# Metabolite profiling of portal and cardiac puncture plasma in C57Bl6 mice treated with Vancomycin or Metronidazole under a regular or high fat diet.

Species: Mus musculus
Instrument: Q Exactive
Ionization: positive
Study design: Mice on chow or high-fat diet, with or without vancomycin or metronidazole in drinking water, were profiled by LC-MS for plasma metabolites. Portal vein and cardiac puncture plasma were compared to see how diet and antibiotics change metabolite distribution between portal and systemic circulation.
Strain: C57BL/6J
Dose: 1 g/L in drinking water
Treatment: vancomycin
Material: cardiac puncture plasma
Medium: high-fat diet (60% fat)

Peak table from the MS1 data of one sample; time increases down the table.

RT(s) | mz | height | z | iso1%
111 | 242.137 | 1.3e6 | - | -
111 | 299.183 | 9.7e5 | - | -
111 | 199.187 | 3.4e5 | - | -
111 | 207.100 | 2.8e5 | - | -
111 | 277.141 | 2.4e5 | - | -
111 | 266.209 | 2.3e5 | - | -
111 | 361.328 | 2.1e5 | - | -
111 | 112.017 | 2.0e5 | - | -
111 | 392.370 | 2.0e5 | - | -
111 | 364.266 | 4.7e5 | - | -
111 | 361.219 | 3.8e5 | - | -
111 | 249.157 | 2.4e5 | - | -
111 | 73.264 | 2.4e5 | - | -
112 | 197.116 | 9.8e5 | 1 | 14
112 | 248.184 | 5.5e5 | - | -
112 | 129.054 | 3.9e5 | - | -
112 | 336.235 | 1.7e6 | 1 | 21
112 | 188.127 | 1.6e6 | - | -
112 | 341.191 | 1.4e6 | - | -
112 | 209.116 | 1.0e6 | - | -
112 | 378.355 | 6.1e5 | 1 | 34
112 | 179.106 | 5.2e5 | - | -
112 | 394.204 | 4.8e5 | - | -
112 | 111.043 | 4.3e5 | - | -
112 | 317.193 | 4.2e5 | - | -
112 | 151.111 | 3.9e5 | - | -
112 | 380.188 | 3.8e5 | - | -
112 | 431.312 | 3.5e5 | - | -
112 | 494.189 | 3.3e5 | - | -
112 | 101.059 | 3.1e5 | - | -
112 | 176.070 | 3.1e5 | - | -
112 | 157.121 | 3.1e5 | - | -
112 | 345.151 | 2.6e5 | - | -
112 | 285.121 | 2.5e5 | - | -
112 | 542.246 | 2.3e5 | - | -
112 | 624.441 | 1.8e5 | - | -
112 | 192.137 | 2.1e6 | 1 | 11
112 | 460.213 | 2.0e6 | 1 | 26
112 | 153.090 | 2.0e6 | - | -
112 | 133.100 | 3.0e5 | - | -
